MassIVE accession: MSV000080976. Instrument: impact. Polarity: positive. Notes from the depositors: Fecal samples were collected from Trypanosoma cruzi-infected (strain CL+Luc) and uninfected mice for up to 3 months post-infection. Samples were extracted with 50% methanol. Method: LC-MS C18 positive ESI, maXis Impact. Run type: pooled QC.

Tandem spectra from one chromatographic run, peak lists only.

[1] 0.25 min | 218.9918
218.988; 36.3 | 190.993; 37.3 | 162.998; 100.0 | 161.034; 25.2 | 147.019; 86.0 | 137.034; 26.6 | 131.024; 25.9 | 129.007; 75.5 | 119.023; 82.1 | 101.013; 52.1

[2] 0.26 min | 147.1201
130.091; 4.1 | 100.117; 3.7 | 87.049; 3.7 | 85.090; 3.5 | 84.086; 100.0 | 84.050; 60.0

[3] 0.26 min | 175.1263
159.083; 8.8 | 130.103; 14.4 | 116.077; 15.3 | 113.077; 30.4 | 98.065; 16.6 | 87.050; 8.8 | 84.964; 4.7 | 84.086; 6.5 | 71.073; 7.8 | 70.071; 100.0

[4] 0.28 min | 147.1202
130.091; 3.8 | 100.117; 6.2 | 87.049; 5.9 | 85.090; 3.9 | 84.086; 100.0 | 84.050; 87.4

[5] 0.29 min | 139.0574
139.055; 21.2 | 137.050; 12.7 | 121.044; 56.2 | 119.040; 5.9 | 110.041; 6.7 | 96.073; 5.7 | 95.065; 30.6 | 94.052; 8.9 | 93.050; 100.0 | 81.050; 11.9

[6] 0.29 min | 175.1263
159.081; 10.9 | 131.023; 7.3 | 130.101; 10.7 | 119.024; 5.2 | 116.075; 11.8 | 114.060; 5.6 | 113.076; 33.9 | 98.063; 13.8 | 87.051; 4.4 | 70.071; 100.0

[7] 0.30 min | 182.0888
147.049; 9.6 | 136.080; 71.6 | 123.048; 56.7 | 119.053; 55.4 | 118.069; 9.3 | 107.054; 18.2 | 105.049; 14.0 | 104.112; 8.9 | 95.054; 47.7 | 91.059; 100.0

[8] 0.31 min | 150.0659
135.034; 19.8 | 128.023; 10.8 | 123.019; 10.2 | 105.008; 25.7 | 102.059; 11.1 | 86.997; 25.0 | 85.053; 14.0 | 84.050; 100.0 | 68.988; 11.8 | 61.017; 16.9

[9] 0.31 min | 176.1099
159.081; 7.3 | 130.100; 8.7 | 119.026; 4.9 | 116.074; 10.7 | 114.060; 7.9 | 113.076; 41.6 | 98.065; 9.7 | 87.050; 5.2 | 86.065; 4.7 | 70.071; 100.0

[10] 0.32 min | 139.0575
139.054; 16.3 | 137.050; 27.5 | 121.044; 55.7 | 119.040; 17.5 | 110.040; 18.0 | 95.066; 22.1 | 94.052; 12.1 | 93.050; 100.0 | 81.050; 12.5 | 66.039; 5.4

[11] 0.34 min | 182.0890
147.049; 8.5 | 137.083; 7.3 | 136.080; 67.1 | 123.049; 51.8 | 119.054; 55.8 | 107.054; 22.2 | 105.049; 10.6 | 95.054; 40.3 | 92.063; 7.1 | 91.059; 100.0

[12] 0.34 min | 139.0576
137.050; 53.7 | 122.047; 4.9 | 121.044; 61.2 | 119.039; 23.6 | 110.040; 36.5 | 95.065; 23.5 | 94.049; 5.4 | 93.050; 100.0 | 81.050; 13.8 | 66.040; 4.8

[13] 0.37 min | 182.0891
136.080; 73.3 | 123.049; 55.0 | 120.058; 6.4 | 119.053; 62.3 | 118.070; 6.1 | 107.054; 18.5 | 105.050; 14.9 | 95.054; 45.4 | 92.062; 8.0 | 91.059; 100.0

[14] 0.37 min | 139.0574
139.055; 18.0 | 137.050; 42.8 | 121.044; 60.4 | 119.039; 26.0 | 110.040; 17.9 | 95.065; 15.0 | 94.050; 9.8 | 93.050; 100.0 | 81.050; 8.2 | 66.040; 6.4

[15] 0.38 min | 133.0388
119.041; 28.6 | 117.063; 5.7 | 110.076; 6.4 | 105.006; 5.9 | 92.030; 6.5 | 91.059; 21.8 | 87.107; 5.4 | 86.101; 100.0

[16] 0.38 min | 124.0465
124.044; 100.0 | 106.033; 4.1 | 105.049; 4.7 | 96.049; 37.2 | 84.965; 4.3 | 81.056; 4.1 | 80.055; 48.9 | 79.045; 8.3 | 78.040; 36.0 | 77.047; 3.4

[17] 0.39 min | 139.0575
139.055; 12.9 | 137.050; 43.0 | 122.048; 5.9 | 121.044; 51.9 | 119.040; 23.9 | 110.040; 25.5 | 95.065; 14.1 | 94.050; 8.2 | 93.050; 100.0 | 66.040; 4.9

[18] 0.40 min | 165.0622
149.049; 22.4 | 124.053; 18.1 | 123.048; 32.7 | 119.053; 25.6 | 105.050; 28.6 | 103.058; 15.8 | 95.054; 100.0 | 91.059; 28.6 | 84.965; 25.5 | 77.044; 13.9

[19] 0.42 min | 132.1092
87.104; 11.9 | 87.031; 3.0 | 86.102; 100.0 | 69.076; 15.7

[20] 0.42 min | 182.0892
137.084; 8.0 | 136.080; 77.7 | 123.049; 52.6 | 119.054; 66.3 | 118.070; 9.0 | 107.054; 19.2 | 105.049; 12.6 | 95.054; 48.9 | 92.063; 7.4 | 91.059; 100.0

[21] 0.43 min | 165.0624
149.051; 42.4 | 124.054; 27.4 | 123.047; 66.7 | 119.054; 40.7 | 105.049; 56.3 | 96.059; 14.7 | 95.054; 100.0 | 91.059; 43.7 | 84.964; 25.3 | 77.043; 23.0

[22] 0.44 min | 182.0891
147.048; 7.1 | 137.083; 6.3 | 136.080; 69.7 | 123.048; 45.8 | 119.054; 59.6 | 107.054; 17.7 | 105.049; 11.9 | 95.054; 43.5 | 92.062; 7.0 | 91.059; 100.0

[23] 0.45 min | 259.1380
213.127; 53.6 | 195.117; 54.4 | 170.086; 17.0 | 168.106; 12.1 | 149.033; 10.2 | 132.106; 13.4 | 130.054; 13.3 | 86.102; 25.1 | 85.090; 11.9 | 84.086; 100.0

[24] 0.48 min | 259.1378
213.127; 40.5 | 195.117; 56.3 | 170.086; 25.3 | 168.107; 19.2 | 132.106; 17.6 | 131.024; 9.2 | 130.055; 14.4 | 114.058; 11.2 | 86.102; 32.4 | 84.086; 100.0

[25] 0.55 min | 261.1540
246.090; 8.0 | 195.116; 11.3 | 166.077; 6.8 | 148.063; 9.9 | 147.081; 6.8 | 132.106; 47.5 | 130.054; 23.6 | 86.102; 100.0 | 84.086; 68.2 | 84.050; 17.1

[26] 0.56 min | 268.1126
266.189; 7.1 | 221.166; 11.0 | 198.986; 3.6 | 166.101; 3.7 | 152.062; 16.6 | 137.112; 5.4 | 137.050; 50.4 | 136.066; 100.0 | 122.076; 4.2 | 110.078; 4.2

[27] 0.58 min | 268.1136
266.190; 4.8 | 221.169; 13.9 | 152.060; 34.9 | 138.053; 3.1 | 137.112; 11.2 | 137.050; 51.4 | 136.066; 100.0 | 110.076; 4.7 | 84.085; 6.8

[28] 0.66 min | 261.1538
246.088; 17.9 | 195.115; 9.7 | 166.077; 20.1 | 148.066; 21.8 | 130.091; 16.2 | 130.055; 16.1 | 129.106; 8.2 | 86.101; 100.0 | 84.087; 27.5 | 84.049; 17.5

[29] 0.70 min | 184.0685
166.052; 16.3 | 149.047; 10.3 | 148.044; 100.0 | 138.059; 10.2 | 123.049; 7.4 | 119.054; 12.1 | 113.968; 12.5 | 97.974; 18.1 | 95.053; 7.4 | 91.058; 14.8

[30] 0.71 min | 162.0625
162.059; 52.6 | 144.051; 41.5 | 134.064; 38.3 | 133.057; 28.7 | 117.061; 24.3 | 116.054; 100.0 | 107.054; 28.7 | 106.070; 16.2 | 105.051; 25.8 | 89.043; 44.7

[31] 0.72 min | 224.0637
164.038; 8.6 | 163.062; 9.0 | 162.059; 100.0 | 144.049; 15.5 | 134.064; 19.6 | 116.054; 10.7 | 106.069; 3.3

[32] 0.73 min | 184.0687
166.055; 11.3 | 148.044; 100.0 | 136.081; 18.8 | 131.978; 13.0 | 123.049; 11.0 | 119.053; 10.0 | 113.969; 16.4 | 97.973; 26.0 | 95.054; 14.0 | 91.059; 28.5

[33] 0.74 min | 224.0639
164.039; 10.1 | 163.063; 9.4 | 162.059; 100.0 | 144.050; 21.3 | 134.064; 30.5 | 116.055; 14.5 | 107.054; 3.7 | 106.070; 3.9

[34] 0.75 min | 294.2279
277.192; 15.0 | 250.023; 12.3 | 222.029; 16.5 | 207.125; 13.8 | 206.121; 100.0 | 196.051; 10.6 | 149.065; 12.5 | 136.081; 14.9 | 120.085; 12.6 | 107.053; 38.9

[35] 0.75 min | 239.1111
179.060; 8.5 | 165.059; 28.1 | 162.060; 73.6 | 150.060; 51.2 | 147.048; 12.7 | 136.080; 100.0 | 123.049; 38.8 | 119.053; 20.8 | 91.058; 11.7 | 84.086; 11.2

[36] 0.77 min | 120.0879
120.085; 17.5 | 118.069; 6.4 | 106.052; 8.6 | 105.050; 62.6 | 104.061; 17.1 | 103.059; 100.0 | 102.051; 12.9 | 95.054; 34.4 | 91.059; 47.1 | 77.044; 30.1

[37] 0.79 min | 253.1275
193.064; 6.5 | 182.085; 6.5 | 165.058; 9.1 | 161.075; 9.8 | 149.075; 11.0 | 137.050; 100.0 | 136.077; 21.8 | 120.085; 21.1 | 118.071; 7.2 | 84.085; 6.6

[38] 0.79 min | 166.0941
121.088; 9.1 | 120.085; 100.0 | 105.050; 10.6 | 104.062; 6.6 | 103.059; 71.7 | 95.054; 4.4 | 93.075; 6.2 | 91.059; 7.5 | 79.060; 4.5 | 77.044; 3.6

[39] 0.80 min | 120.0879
118.070; 11.1 | 106.054; 3.6 | 105.049; 51.2 | 104.063; 10.2 | 103.059; 100.0 | 102.051; 7.4 | 96.057; 3.3 | 95.054; 27.5 | 91.059; 35.1 | 77.045; 16.3

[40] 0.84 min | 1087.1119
923.013; 19.9 | 922.010; 100.0 | 166.091; 13.5 | 120.085; 3.6

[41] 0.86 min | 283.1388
182.085; 16.4 | 165.058; 29.6 | 153.045; 12.4 | 150.081; 9.2 | 147.048; 10.3 | 136.079; 47.4 | 123.049; 16.1 | 120.086; 100.0 | 103.060; 9.7 | 74.065; 13.5

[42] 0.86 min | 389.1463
209.096; 3.4 | 167.092; 5.9 | 166.090; 62.5 | 162.060; 7.0 | 149.063; 5.3 | 131.055; 3.5 | 121.089; 10.8 | 120.085; 100.0 | 103.058; 3.8 | 84.085; 3.3

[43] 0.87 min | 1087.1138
924.016; 4.0 | 923.012; 21.0 | 922.009; 100.0 | 166.090; 14.7

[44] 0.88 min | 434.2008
416.181; 21.0 | 392.179; 38.7 | 323.160; 39.4 | 306.135; 27.7 | 289.172; 22.7 | 257.201; 19.0 | 201.073; 82.6 | 169.101; 100.0 | 127.092; 31.6 | 120.085; 21.1

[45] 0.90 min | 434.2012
416.178; 28.0 | 392.181; 44.6 | 374.173; 24.6 | 323.160; 41.6 | 306.136; 20.9 | 272.146; 25.8 | 257.200; 27.7 | 201.074; 86.1 | 169.101; 100.0 | 127.090; 30.1

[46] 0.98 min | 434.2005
392.182; 41.6 | 374.172; 21.7 | 323.159; 45.9 | 306.134; 27.7 | 272.146; 28.3 | 257.201; 21.6 | 240.173; 20.7 | 201.074; 87.3 | 169.102; 100.0 | 127.091; 41.3

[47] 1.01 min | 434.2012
416.181; 22.4 | 392.180; 42.3 | 374.170; 17.2 | 323.160; 30.0 | 306.134; 22.3 | 289.171; 18.8 | 257.200; 18.8 | 201.073; 65.0 | 169.101; 100.0 | 127.091; 29.9

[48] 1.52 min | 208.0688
163.061; 6.9 | 162.059; 100.0 | 156.980; 5.0 | 148.043; 9.1 | 146.064; 12.3 | 144.048; 58.6 | 134.063; 5.8 | 116.053; 8.6 | 89.044; 7.6 | 84.965; 6.5

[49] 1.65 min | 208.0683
163.062; 6.2 | 162.060; 100.0 | 148.043; 13.0 | 144.048; 47.2 | 134.065; 10.0 | 107.052; 4.7 | 106.067; 5.4 | 86.102; 3.2

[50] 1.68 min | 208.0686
163.061; 4.5 | 162.059; 100.0 | 148.044; 14.3 | 145.049; 4.6 | 144.048; 30.2 | 134.065; 7.1 | 116.053; 3.4 | 107.067; 3.4

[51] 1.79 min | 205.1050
188.075; 16.0 | 170.065; 16.3 | 146.064; 100.0 | 144.085; 38.9 | 143.077; 45.9 | 142.070; 24.7 | 132.085; 26.6 | 130.070; 20.4 | 118.070; 81.2 | 115.058; 14.7

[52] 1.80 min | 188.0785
170.064; 12.7 | 146.065; 29.8 | 144.085; 37.6 | 143.077; 85.1 | 142.069; 27.1 | 118.069; 100.0 | 117.061; 28.9 | 116.063; 9.2 | 115.059; 35.5 | 91.059; 21.9

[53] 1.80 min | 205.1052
188.074; 19.1 | 159.096; 19.2 | 146.064; 100.0 | 144.085; 44.5 | 143.077; 44.4 | 142.069; 23.3 | 132.085; 29.6 | 130.069; 18.8 | 118.070; 95.7 | 115.059; 18.4

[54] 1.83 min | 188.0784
170.064; 10.6 | 146.064; 32.3 | 144.084; 26.6 | 143.077; 76.0 | 142.070; 24.2 | 118.069; 100.0 | 117.063; 13.7 | 116.065; 9.6 | 115.059; 36.6 | 91.059; 15.3

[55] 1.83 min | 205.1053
188.075; 15.2 | 170.064; 20.0 | 159.096; 19.2 | 146.064; 91.6 | 144.085; 44.8 | 143.077; 41.9 | 142.070; 22.8 | 132.085; 32.5 | 118.070; 100.0 | 115.058; 15.9

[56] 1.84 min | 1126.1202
923.011; 8.8 | 922.012; 31.9 | 206.104; 8.9 | 205.101; 87.5 | 189.078; 16.8 | 188.074; 100.0

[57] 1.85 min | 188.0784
170.064; 12.1 | 146.064; 42.8 | 144.085; 25.3 | 143.077; 85.2 | 142.070; 27.0 | 119.072; 9.5 | 118.069; 100.0 | 117.062; 19.1 | 115.059; 34.6 | 91.059; 22.9

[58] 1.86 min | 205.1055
170.064; 16.8 | 159.096; 19.6 | 146.064; 96.7 | 144.085; 48.9 | 143.077; 47.0 | 142.070; 23.7 | 132.085; 31.0 | 130.069; 16.1 | 118.069; 100.0 | 115.059; 18.5

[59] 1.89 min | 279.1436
149.027; 5.3 | 137.084; 12.3 | 136.080; 100.0 | 120.057; 4.9 | 119.054; 15.4 | 118.091; 8.4 | 116.074; 23.5 | 100.080; 16.6 | 91.058; 10.9

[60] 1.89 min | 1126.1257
923.021; 9.0 | 922.010; 41.4 | 206.102; 11.1 | 205.101; 86.6 | 189.075; 10.3 | 188.074; 100.0 | 146.065; 3.9

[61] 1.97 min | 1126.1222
923.009; 7.1 | 922.012; 32.2 | 206.103; 9.9 | 205.101; 78.7 | 189.078; 7.5 | 188.075; 100.0 | 146.065; 4.0

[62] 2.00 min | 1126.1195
923.016; 8.5 | 922.010; 39.2 | 206.104; 9.3 | 205.101; 84.3 | 189.077; 12.9 | 188.075; 100.0 | 146.064; 4.0

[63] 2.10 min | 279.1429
137.084; 5.1 | 136.080; 100.0 | 120.086; 8.3 | 119.054; 18.9 | 118.089; 6.2 | 116.075; 24.7 | 114.060; 4.3 | 100.079; 4.4 | 91.059; 14.6 | 70.072; 5.8

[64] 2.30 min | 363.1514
305.098; 15.2 | 304.096; 100.0 | 279.117; 6.1 | 278.118; 35.2 | 261.109; 6.9 | 260.106; 34.0 | 232.113; 6.4 | 150.062; 6.3 | 110.075; 5.4 | 86.040; 13.3

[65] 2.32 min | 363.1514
305.097; 16.4 | 304.096; 100.0 | 279.123; 5.0 | 278.117; 39.1 | 261.109; 6.0 | 260.107; 30.4 | 232.111; 8.8 | 167.111; 5.7 | 110.075; 5.6 | 86.040; 20.8

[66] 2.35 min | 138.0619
138.059; 100.0 | 136.049; 6.4 | 124.045; 7.0 | 116.972; 6.4 | 111.036; 4.9 | 108.050; 8.0 | 96.049; 25.8 | 80.056; 10.4 | 79.047; 18.6 | 78.039; 42.7

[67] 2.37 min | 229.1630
130.092; 3.8 | 116.075; 100.0 | 86.102; 72.2 | 84.086; 7.6 | 70.071; 31.5

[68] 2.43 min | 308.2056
266.190; 22.7 | 264.211; 57.3 | 262.195; 18.9 | 239.025; 10.7 | 221.168; 36.3 | 220.185; 10.9 | 156.080; 10.4 | 137.111; 100.0 | 110.075; 14.9 | 84.086; 16.6

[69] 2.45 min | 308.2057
267.195; 8.7 | 266.190; 28.8 | 265.214; 8.0 | 264.211; 68.0 | 262.196; 16.4 | 257.035; 10.9 | 221.170; 39.1 | 137.112; 100.0 | 110.076; 11.8 | 84.085; 9.8

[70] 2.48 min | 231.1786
185.075; 4.2 | 132.106; 10.6 | 117.076; 5.2 | 116.075; 100.0 | 110.075; 3.1 | 86.101; 75.7 | 84.085; 6.9 | 73.090; 4.0 | 72.087; 78.1 | 70.071; 33.1

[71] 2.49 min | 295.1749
165.060; 16.9 | 147.117; 25.7 | 137.064; 38.7 | 136.079; 47.2 | 130.091; 19.8 | 123.048; 14.5 | 119.054; 14.6 | 110.077; 17.5 | 86.102; 100.0 | 84.086; 26.8

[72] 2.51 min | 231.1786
132.106; 6.9 | 130.088; 3.5 | 117.078; 5.9 | 116.075; 100.0 | 87.107; 3.3 | 86.101; 68.8 | 84.085; 4.2 | 73.088; 3.0 | 72.086; 99.1 | 70.071; 36.2

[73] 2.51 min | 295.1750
236.130; 17.0 | 165.061; 17.3 | 147.118; 26.5 | 137.065; 23.4 | 136.080; 55.2 | 130.091; 24.0 | 120.084; 11.1 | 110.075; 14.9 | 86.102; 100.0 | 84.086; 19.1

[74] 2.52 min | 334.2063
233.154; 15.5 | 197.133; 16.7 | 175.113; 47.1 | 173.095; 28.7 | 157.103; 24.0 | 132.107; 25.9 | 130.090; 100.0 | 102.060; 53.6 | 86.102; 26.5 | 74.066; 21.1

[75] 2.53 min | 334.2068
233.153; 19.8 | 175.113; 45.5 | 173.097; 20.6 | 157.102; 13.5 | 136.081; 14.3 | 132.107; 28.9 | 130.090; 100.0 | 102.059; 32.3 | 86.101; 16.0 | 74.065; 21.0

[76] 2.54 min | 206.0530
179.058; 12.7 | 178.054; 100.0 | 160.044; 16.7 | 133.052; 6.1 | 132.049; 89.0 | 104.054; 3.3 | 103.057; 3.1

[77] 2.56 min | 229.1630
149.063; 7.7 | 123.049; 4.3 | 117.078; 5.0 | 116.075; 100.0 | 86.101; 44.1 | 72.086; 8.3 | 70.071; 35.3

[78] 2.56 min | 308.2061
266.190; 37.7 | 265.215; 12.7 | 264.210; 77.0 | 262.195; 18.1 | 222.200; 7.9 | 221.168; 38.4 | 220.185; 9.9 | 138.115; 8.4 | 137.112; 100.0 | 84.086; 5.9

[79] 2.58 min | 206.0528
179.056; 8.2 | 178.054; 100.0 | 162.056; 4.3 | 160.044; 24.5 | 133.051; 5.0 | 132.049; 72.9 | 120.082; 6.3 | 118.070; 4.2 | 105.038; 4.6 | 104.055; 5.8

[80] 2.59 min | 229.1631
149.064; 4.1 | 130.090; 3.8 | 123.049; 3.3 | 117.079; 5.8 | 116.075; 100.0 | 86.102; 42.0 | 84.086; 3.4 | 72.087; 7.2 | 70.071; 32.6

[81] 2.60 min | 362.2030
243.137; 32.7 | 203.106; 100.0 | 197.133; 27.0 | 185.097; 23.2 | 159.082; 21.8 | 140.074; 50.9 | 132.107; 25.0 | 102.060; 35.4 | 101.075; 21.3 | 86.101; 33.7

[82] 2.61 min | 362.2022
243.137; 20.3 | 231.102; 30.1 | 203.107; 100.0 | 197.132; 38.0 | 168.070; 25.7 | 140.075; 79.2 | 110.077; 21.4 | 102.060; 31.7 | 86.102; 57.5 | 84.050; 20.8

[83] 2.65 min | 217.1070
155.064; 3.5 | 145.088; 11.0 | 144.084; 100.0 | 143.078; 15.5 | 130.070; 6.5 | 84.087; 8.1

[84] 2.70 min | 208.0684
163.063; 7.7 | 162.059; 100.0 | 148.043; 4.1 | 144.049; 21.9 | 134.064; 16.6 | 116.054; 12.0

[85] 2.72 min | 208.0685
163.062; 8.3 | 162.059; 100.0 | 148.044; 7.2 | 144.049; 25.2 | 134.064; 16.4 | 116.054; 12.5

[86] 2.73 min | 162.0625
162.060; 51.9 | 145.053; 8.5 | 144.049; 66.6 | 134.064; 38.6 | 133.056; 7.4 | 117.059; 13.3 | 116.054; 100.0 | 107.054; 13.4 | 106.069; 7.6 | 89.044; 38.5

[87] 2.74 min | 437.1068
282.032; 14.6 | 264.022; 6.3 | 231.050; 11.3 | 230.046; 100.0 | 208.064; 6.5 | 190.054; 4.3 | 162.059; 25.0

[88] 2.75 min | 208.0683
163.062; 8.2 | 162.059; 100.0 | 148.043; 8.6 | 144.049; 27.2 | 134.064; 17.3 | 116.054; 13.6

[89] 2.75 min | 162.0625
162.059; 49.4 | 145.053; 7.1 | 144.049; 66.9 | 134.064; 37.9 | 133.056; 7.2 | 117.059; 11.6 | 116.054; 100.0 | 107.053; 13.5 | 106.069; 7.2 | 89.044; 39.8

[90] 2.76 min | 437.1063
282.032; 12.4 | 264.021; 5.5 | 231.049; 11.4 | 230.046; 100.0 | 208.064; 4.3 | 190.054; 4.2 | 163.063; 3.1 | 162.059; 24.6

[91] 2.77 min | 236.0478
220.031; 12.5 | 210.048; 13.1 | 192.040; 7.3 | 163.064; 9.7 | 162.059; 100.0 | 148.043; 6.8 | 144.048; 19.1 | 134.065; 19.3 | 116.053; 14.6 | 86.103; 8.6

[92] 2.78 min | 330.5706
282.032; 42.8 | 264.022; 14.4 | 256.053; 16.0 | 254.038; 8.0 | 238.041; 12.9 | 228.057; 7.4 | 220.033; 10.7 | 210.047; 7.2 | 163.062; 11.2 | 162.059; 100.0

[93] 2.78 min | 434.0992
282.032; 33.7 | 264.022; 12.4 | 231.051; 6.5 | 230.046; 100.0 | 217.123; 7.9 | 208.064; 19.7 | 190.053; 12.8 | 163.061; 7.0 | 163.043; 7.8 | 162.059; 69.8

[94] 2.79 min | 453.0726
282.032; 89.2 | 264.022; 30.1 | 256.054; 17.3 | 246.193; 21.6 | 245.190; 100.0 | 208.064; 13.4 | 162.058; 27.8 | 136.079; 15.6 | 120.084; 15.6 | 86.102; 59.4

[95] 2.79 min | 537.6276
471.076; 25.7 | 454.065; 16.3 | 453.063; 59.9 | 294.216; 14.8 | 282.032; 34.3 | 231.102; 17.6 | 208.062; 56.9 | 190.054; 32.2 | 163.061; 19.4 | 162.059; 100.0

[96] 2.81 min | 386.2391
341.224; 17.3 | 340.225; 90.6 | 229.161; 11.6 | 171.153; 8.4 | 162.059; 10.1 | 156.081; 66.0 | 136.080; 18.2 | 110.075; 100.0 | 95.065; 9.6 | 86.102; 11.1

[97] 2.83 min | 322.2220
280.206; 42.3 | 279.228; 17.5 | 278.226; 97.8 | 278.137; 13.8 | 276.210; 22.6 | 236.214; 10.8 | 235.184; 40.7 | 234.200; 11.4 | 151.128; 100.0 | 84.086; 13.9

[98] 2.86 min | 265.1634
177.059; 42.9 | 166.091; 7.1 | 149.065; 9.5 | 145.032; 26.6 | 121.088; 8.5 | 120.085; 100.0 | 117.038; 8.1 | 116.075; 25.8 | 103.059; 11.5 | 72.086; 10.8

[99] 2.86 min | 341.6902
295.103; 22.2 | 201.128; 18.0 | 176.060; 21.7 | 156.082; 20.3 | 155.122; 21.7 | 141.108; 19.9 | 130.092; 18.1 | 129.106; 24.7 | 110.076; 100.0 | 86.102; 34.8

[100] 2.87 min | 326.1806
281.169; 12.4 | 280.168; 100.0 | 262.159; 9.6 | 136.080; 12.1 | 120.084; 9.0 | 116.075; 10.0 | 110.076; 29.6 | 86.102; 20.3 | 84.087; 10.7 | 72.087; 9.0
